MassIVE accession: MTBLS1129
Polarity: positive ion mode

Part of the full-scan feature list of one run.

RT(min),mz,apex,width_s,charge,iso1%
0.27,203.223,3.8e5,2,1,9
0.28,129.139,9.5e4,3,1,7
0.31,110.008,3.0e5,2,-,-
0.31,128.019,1.9e5,2,-,-
0.31,223.990,7.0e4,1,-,-
0.32,130.085,3.3e5,1,1,5
0.32,147.112,7.8e4,1,-,-
0.33,223.026,3.7e5,1,-,-
0.33,207.051,2.0e5,1,1,5
0.33,359.002,1.4e5,1,1,7
0.33,343.029,7.2e4,1,-,-
0.33,206.886,2.0e5,1,-,-
0.33,122.924,1.9e5,1,-,-
0.33,258.900,1.1e5,1,-,-
0.33,494.813,1.0e5,1,1,5
0.33,190.912,9.0e4,1,-,-
0.33,374.976,7.9e4,2,-,-
0.33,290.850,7.9e4,1,-,-
0.33,478.839,7.9e4,1,-,-
0.33,410.853,7.7e4,1,-,-
0.33,426.828,7.5e4,1,-,-
0.33,510.788,6.7e4,1,-,-
0.33,231.988,6.6e4,2,-,-
0.34,235.059,1.3e5,1,-,-
0.34,239.921,6.2e4,1,-,-
0.35,296.069,7.9e4,1,-,-
0.35,104.106,1.2e6,2,1,4
0.35,175.119,1.0e6,2,1,5
0.35,222.031,1.6e5,2,-,-
0.35,203.054,8.3e4,1,-,-
0.36,184.074,1.4e6,1,1,4
0.36,162.113,1.1e6,2,1,5
0.36,130.050,2.3e5,1,1,4
0.36,258.110,1.7e5,2,1,7
0.36,291.133,1.3e5,1,-,-
0.36,148.060,7.8e4,2,1,6
0.37,118.086,4.1e5,2,1,4
0.37,98.984,1.8e5,2,-,-
0.37,381.082,1.1e5,2,1,11
0.37,365.107,8.4e4,2,1,9
0.38,132.077,1.5e6,2,1,3
0.38,427.099,4.9e5,2,1,11
0.38,465.056,2.0e5,1,1,12
0.38,449.081,8.3e4,1,1,13
0.38,90.053,6.8e4,2,-,-
0.38,134.118,4.3e5,2,1,5
0.38,116.070,1.1e5,2,1,5
0.39,144.101,9.5e4,2,-,-
0.40,348.072,3.1e5,2,1,9
0.40,160.133,1.1e5,1,1,7
0.41,204.123,7.2e5,2,1,5
0.43,177.957,1.1e5,9,-,-
0.52,84.959,8.9e5,1,-,-
0.52,298.044,9.8e4,2,-,-
0.54,348.072,4.1e5,1,-,-
0.55,219.017,1.4e5,2,1,6
0.55,364.064,1.1e5,2,1,9
0.55,152.057,6.4e4,2,1,6
0.55,169.037,1.3e5,2,-,-
0.56,174.992,1.2e5,3,1,4
0.56,204.123,7.1e5,2,1,7
0.57,123.056,1.4e6,2,1,4
0.58,133.032,1.3e5,3,-,-
0.59,308.090,9.8e4,3,1,10
0.60,137.048,3.7e6,3,-,-
0.60,138.047,3.2e5,3,1,2
0.60,119.035,1.1e5,2,-,-
0.60,137.318,9.6e4,2,-,-
0.60,159.028,1.7e5,3,1,6
0.60,220.999,1.4e5,3,1,8
0.68,153.041,3.7e5,3,1,4
0.68,348.072,1.7e5,3,1,9
0.74,248.149,1.9e5,6,1,10
0.76,202.180,8.2e4,4,1,11
0.82,152.058,1.0e5,8,-,-
0.84,267.059,1.1e5,4,-,-
0.86,182.081,2.5e5,4,1,7
0.86,119.048,1.3e5,4,1,7
0.86,147.044,1.1e5,4,1,7
0.86,136.076,3.9e5,4,-,-
0.86,165.054,2.8e5,4,1,8
0.86,123.044,1.5e5,4,1,6
0.88,248.152,3.8e5,4,-,-
0.88,248.149,3.8e5,3,1,10
0.92,189.007,6.6e4,4,1,6
0.94,248.149,3.4e5,3,-,-
1.00,132.102,8.3e4,3,1,6
1.00,216.056,6.3e4,4,1,7
1.02,214.919,9.6e5,1,1,4
1.02,84.960,9.0e5,1,-,-
1.02,344.878,1.8e5,2,-,-
1.02,232.929,8.7e4,1,-,-
1.04,613.158,9.7e4,5,1,19
1.04,307.084,4.7e5,4,2,20
1.04,326.057,1.3e5,4,2,22
1.25,268.103,2.5e5,4,1,9
1.25,136.062,7.7e4,4,1,6
1.47,152.056,1.2e5,5,1,5
1.47,291.070,3.6e5,7,1,9
1.48,137.047,6.3e5,6,1,5
1.48,559.150,2.0e5,4,1,18
1.48,307.045,1.0e5,8,-,-
1.52,214.919,9.5e5,1,-,-
1.52,84.959,8.7e5,1,1,1
1.52,344.879,1.8e5,1,-,-
1.52,298.044,9.1e4,1,-,-
1.52,232.929,8.6e4,2,-,-
1.53,214.089,6.8e4,78,1,11
1.66,173.078,1.5e5,5,1,5
1.73,143.995,1.2e5,52,1,3
1.78,188.066,8.7e4,3,1,7
1.85,125.987,1.3e5,52,1,3
1.88,152.056,6.6e4,2,-,-
1.90,120.082,3.1e6,3,1,10
1.90,103.055,5.9e5,2,1,6
1.90,166.086,5.2e5,3,1,8
1.90,118.064,6.5e4,2,-,-
1.91,95.049,6.6e4,2,1,5
1.93,320.096,9.6e4,2,1,11
1.97,488.235,9.6e4,2,1,17
1.97,250.093,6.9e4,2,1,8
2.01,364.871,6.3e4,3,3,58
2.02,214.919,9.6e5,1,1,4
2.02,84.959,8.7e5,1,-,-
2.02,186.923,1.8e5,2,-,-
2.02,298.043,7.1e4,1,1,12
2.06,125.987,1.4e5,89,-,-
2.10,172.073,9.4e5,2,1,5
2.10,128.045,2.1e5,2,-,-
2.11,217.104,1.0e6,2,1,6
2.12,230.141,7.8e4,3,-,-
2.14,384.116,1.4e5,2,1,12
2.21,232.154,1.1e5,2,1,14
2.22,417.244,8.8e4,2,1,18
2.22,297.169,6.1e4,2,2,31
2.23,517.260,9.9e4,2,1,17
2.23,365.213,6.9e5,2,2,33
2.30,261.130,3.4e5,2,1,9
2.34,188.071,2.0e6,2,1,10
2.34,146.060,3.5e5,2,1,7
2.34,144.079,1.7e5,1,1,9
2.34,118.064,1.7e5,2,1,7
2.34,205.097,7.9e4,2,1,11
2.34,170.060,6.3e4,2,1,11
2.40,437.261,7.0e4,2,2,39
2.42,442.557,8.3e4,2,3,66
2.44,305.158,2.7e5,2,1,9
2.44,283.175,7.8e4,2,1,10
2.52,214.919,1.1e6,1,1,4
2.52,84.959,8.9e5,1,-,-
2.52,344.878,1.9e5,2,-,-
2.52,298.043,6.8e4,2,-,-
2.53,510.585,9.0e5,2,3,80
2.53,765.368,1.1e5,2,2,82
2.53,523.234,8.8e4,2,3,77
2.53,392.681,7.7e4,2,-,-
2.56,349.184,1.5e5,2,1,12
2.56,327.200,6.9e4,2,1,12
2.61,709.937,8.5e4,2,-,-
2.61,710.078,8.4e4,2,-,-
2.61,710.220,6.6e4,2,-,-
2.61,652.804,1.3e5,2,2,59
2.62,316.212,1.8e5,2,1,15
2.66,388.253,6.7e4,2,1,14
2.67,393.208,1.0e5,2,1,11
2.67,350.116,8.0e4,2,1,15
2.69,543.616,1.6e5,2,3,80
2.69,617.361,1.3e5,2,1,22
2.75,432.278,8.8e4,2,-,-
2.75,437.235,7.9e4,2,1,14
2.78,397.227,1.8e5,2,2,38
2.81,462.254,1.2e5,2,1,17
2.83,476.305,7.2e4,2,1,18
2.87,565.607,7.2e4,2,3,91
2.88,393.200,2.4e5,2,2,39
2.88,520.803,2.1e5,2,2,49
2.88,393.452,2.1e5,2,-,-
2.88,523.933,1.1e5,2,3,95
2.91,520.331,6.6e4,2,-,-
2.95,599.839,6.2e4,3,2,63
2.98,441.182,8.6e5,2,1,16
2.98,463.165,2.7e5,2,1,14
2.98,377.185,1.7e5,2,1,15
2.99,459.482,2.8e5,2,1,1
2.99,459.231,2.6e5,2,2,52
2.99,611.968,1.1e5,2,3,108
3.11,726.340,6.7e4,2,2,79
3.12,470.761,4.9e5,2,2,46
3.17,182.191,9.5e4,2,1,11
3.23,423.171,2.0e5,2,1,17
3.36,536.280,1.0e5,2,2,58
3.40,871.344,2.6e5,2,1,33
3.40,425.667,8.7e4,2,-,-
3.41,425.190,4.4e6,3,1,27
3.41,447.171,5.6e5,3,1,14
3.41,425.396,3.3e5,2,1,20
3.41,425.561,1.2e5,2,1,42
3.45,411.172,5.1e5,2,1,14
3.45,433.155,1.4e5,2,1,14
3.55,218.212,1.1e5,2,1,11
3.60,695.882,1.4e5,2,2,72
3.60,476.908,7.1e4,2,3,70
3.60,706.874,6.5e4,2,2,73
3.62,233.080,9.6e4,3,1,10
3.63,646.576,1.0e5,2,1,6
3.63,646.326,6.5e4,2,2,119
3.68,260.166,1.5e5,2,1,14
4.01,84.960,1.6e5,1,-,-
4.03,559.948,8.9e4,2,-,-
4.03,694.191,7.5e4,2,-,-
4.03,558.961,7.0e4,2,-,-
4.03,705.192,6.9e4,3,2,47
4.03,568.756,1.1e5,2,-,-
4.03,567.761,8.1e4,2,-,-
4.03,568.553,7.7e4,2,-,-
4.03,568.953,7.4e4,2,-,-
4.03,706.431,6.8e4,2,-,-
4.04,577.761,9.8e4,2,-,-
4.04,576.768,7.7e4,2,-,-
4.04,576.366,6.7e4,2,-,-
4.04,577.560,1.3e5,2,-,-
4.04,576.570,1.1e5,2,-,-
4.04,577.358,9.7e4,2,-,-
4.04,716.200,8.8e4,2,-,-
4.04,717.438,8.1e4,2,1,38
4.04,578.553,8.1e4,2,-,-
4.04,578.351,6.2e4,2,-,-
4.05,586.364,1.5e5,2,-,-
4.05,585.374,1.3e5,2,-,-
4.05,586.163,1.2e5,2,-,-
4.05,586.564,1.1e5,2,-,-
4.05,585.574,9.6e4,2,-,-
4.05,587.358,9.4e4,2,-,-
4.05,727.208,9.2e4,2,2,46
4.05,728.446,8.8e4,2,-,-
4.05,585.172,8.1e4,2,-,-
4.05,587.561,7.1e4,2,-,-
4.05,587.158,6.7e4,2,-,-
4.05,728.197,6.3e4,2,2,105
4.05,595.169,2.0e5,2,1,54
4.05,594.180,1.8e5,2,-,-
4.05,594.969,1.6e5,2,-,-
4.05,594.380,1.3e5,2,-,-
4.05,738.213,1.0e5,2,2,45
4.05,593.981,1.0e5,2,-,-
4.05,595.958,7.3e4,2,-,-
4.05,739.200,6.6e4,2,2,107
4.05,595.575,6.6e4,2,-,-
4.05,594.579,6.5e4,2,-,-
4.05,737.964,6.3e4,2,2,138
4.06,602.983,1.8e5,2,-,-
4.06,595.368,1.4e5,2,1,55
4.06,603.183,1.3e5,2,-,-
4.06,739.454,8.8e4,2,2,46
4.06,603.383,7.1e4,2,-,-
4.06,603.977,2.5e5,2,-,-
4.06,604.178,1.8e5,2,-,-
4.06,603.775,1.7e5,2,1,48
4.06,604.973,1.3e5,1,-,-
4.06,602.781,1.2e5,2,-,-
4.06,749.224,1.1e5,2,2,47
4.06,750.457,1.1e5,2,1,31
4.06,748.968,6.9e4,2,2,140
4.06,750.210,6.5e4,2,2,119
4.07,612.778,2.4e5,2,-,-
4.07,611.792,1.9e5,3,-,-
4.07,612.981,1.9e5,2,-,-
4.07,611.989,1.6e5,2,-,-
4.07,613.772,1.3e5,2,-,-
4.07,760.230,1.2e5,2,-,-
4.07,613.974,1.1e5,2,-,-
4.07,761.461,1.0e5,2,2,46
4.07,612.190,8.9e4,2,-,-
4.07,771.229,8.5e4,3,2,64
4.07,613.180,8.4e4,2,1,56
4.07,759.972,7.5e4,2,2,134
4.07,761.214,7.2e4,2,2,110
4.07,608.380,6.5e4,2,-,-
4.07,620.797,1.8e5,2,-,-
4.07,612.579,1.5e5,2,-,-
4.07,611.594,1.1e5,2,-,-
4.07,772.477,1.0e5,2,-,-
4.07,770.982,7.0e4,2,2,141
4.08,621.583,2.4e5,2,1,64
4.08,620.594,2.3e5,2,-,-
4.08,621.787,1.9e5,2,-,-
4.08,621.389,1.8e5,2,-,-
4.08,620.390,1.3e5,2,-,-
4.08,622.779,1.1e5,2,-,-
4.08,622.378,1.0e5,3,-,-
4.08,630.789,9.8e4,2,1,49
4.08,761.469,8.9e4,3,2,53
4.08,620.993,8.6e4,2,-,-
4.08,621.986,8.3e4,2,-,-
4.08,772.222,7.1e4,2,2,124
4.08,630.390,2.3e5,2,-,-
4.08,629.402,2.1e5,2,-,-
4.08,630.190,1.7e5,2,-,-
4.08,629.602,1.7e5,2,-,-
4.08,631.384,1.4e5,2,-,-
4.08,782.239,1.2e5,2,2,50
4.08,629.197,1.1e5,2,-,-
4.08,783.477,1.1e5,2,2,49
4.08,629.802,1.0e5,2,-,-
4.08,631.587,1.0e5,2,-,-
4.08,631.184,9.8e4,2,-,-
4.08,528.330,8.2e4,2,3,48
4.08,529.159,7.7e4,2,2,32
4.08,781.989,7.3e4,2,2,138
4.08,783.228,7.2e4,2,2,121
4.08,528.161,6.7e4,2,3,90
4.08,625.990,6.4e4,2,-,-
4.09,639.197,2.5e5,2,1,54
4.09,638.206,2.1e5,2,-,-
4.09,639.395,2.0e5,2,-,-
4.09,638.406,1.7e5,2,-,-
4.09,638.995,1.6e5,2,-,-
4.09,630.589,1.5e5,2,-,-
4.09,793.246,1.2e5,2,-,-
4.09,638.003,1.1e5,2,-,-
4.09,535.669,1.1e5,2,-,-
4.09,794.486,1.1e5,2,-,-
4.09,640.391,1.1e5,2,-,-
4.09,639.988,9.5e4,2,-,-
4.09,638.607,9.5e4,2,-,-
4.09,639.597,8.9e4,2,1,57
4.09,536.496,8.9e4,2,-,-
4.09,794.233,6.8e4,2,2,134
4.09,536.328,6.5e4,2,3,110
4.09,792.994,6.5e4,2,2,143
4.09,634.798,6.2e4,2,-,-
4.09,648.002,2.3e5,2,-,-
4.09,647.013,2.2e5,2,-,-
4.09,648.201,1.8e5,2,1,56
4.09,647.211,1.7e5,2,-,-
4.09,543.006,1.2e5,2,-,-
4.09,648.399,1.1e5,2,1,51
4.09,646.811,1.1e5,2,-,-
4.09,804.253,1.1e5,2,-,-
4.09,805.491,1.0e5,2,-,-
4.09,647.409,9.4e4,2,-,-
4.09,543.666,8.4e4,2,3,100
4.09,542.836,8.1e4,3,3,139
4.09,535.501,7.7e4,2,3,111
4.09,540.170,7.4e4,2,-,-
4.09,803.999,6.7e4,2,2,129
4.10,647.797,1.6e5,2,1,57
4.10,551.171,1.4e5,3,1,48
4.10,648.994,1.3e5,2,-,-
4.10,815.258,1.1e5,2,2,49
4.10,816.497,9.4e4,2,2,50
4.10,657.209,8.9e4,2,-,-
4.10,542.180,7.5e4,2,3,55
4.10,549.684,7.3e4,2,3,56
4.10,547.507,7.1e4,2,-,-
4.10,805.239,6.4e4,2,2,146
4.10,656.804,2.2e5,2,1,55
4.10,655.817,2.0e5,2,-,-
4.10,657.004,1.7e5,2,1,58
4.10,656.605,1.6e5,2,1,56
4.10,656.018,1.6e5,2,-,-
4.10,550.345,1.5e5,2,3,50
4.10,550.177,1.2e5,2,2,66
4.10,666.011,9.3e4,2,1,52
4.10,656.215,8.9e4,2,-,-
4.10,549.523,8.9e4,2,2,46
4.10,827.502,8.9e4,2,-,-
4.10,826.514,8.5e4,2,-,-
4.10,556.855,8.5e4,2,3,67
4.10,551.335,7.8e4,2,-,-
4.10,652.406,7.2e4,2,-,-
4.10,547.336,6.9e4,3,3,93
4.10,815.004,6.4e4,2,2,142
4.10,551.998,6.2e4,1,-,-
4.10,555.674,6.1e4,2,2,53
4.11,665.612,2.1e5,2,-,-
4.11,557.684,1.9e5,2,-,-
4.11,664.621,1.8e5,2,-,-
4.11,665.813,1.7e5,2,-,-
4.11,664.820,1.5e5,2,-,-
4.11,665.412,1.5e5,2,-,-
4.11,558.506,1.3e5,2,-,-
4.11,666.605,1.3e5,2,-,-
4.11,557.514,1.1e5,2,3,130
4.11,826.265,9.8e4,2,2,54
4.11,558.342,9.7e4,2,3,132
4.11,674.818,9.6e4,2,-,-
4.11,666.807,9.5e4,2,-,-
4.11,664.419,9.3e4,2,-,-
4.11,665.021,9.2e4,2,-,-
4.11,666.404,8.1e4,2,-,-
4.11,554.673,7.5e4,3,3,83
4.11,554.025,6.8e4,2,2,37
4.11,558.845,6.1e4,2,3,130
4.12,565.016,2.0e5,3,-,-
4.12,674.415,1.8e5,2,1,61
4.12,673.427,1.6e5,2,-,-
4.12,673.628,1.6e5,2,-,-
4.12,674.616,1.6e5,2,-,-
4.12,565.678,1.4e5,2,3,86
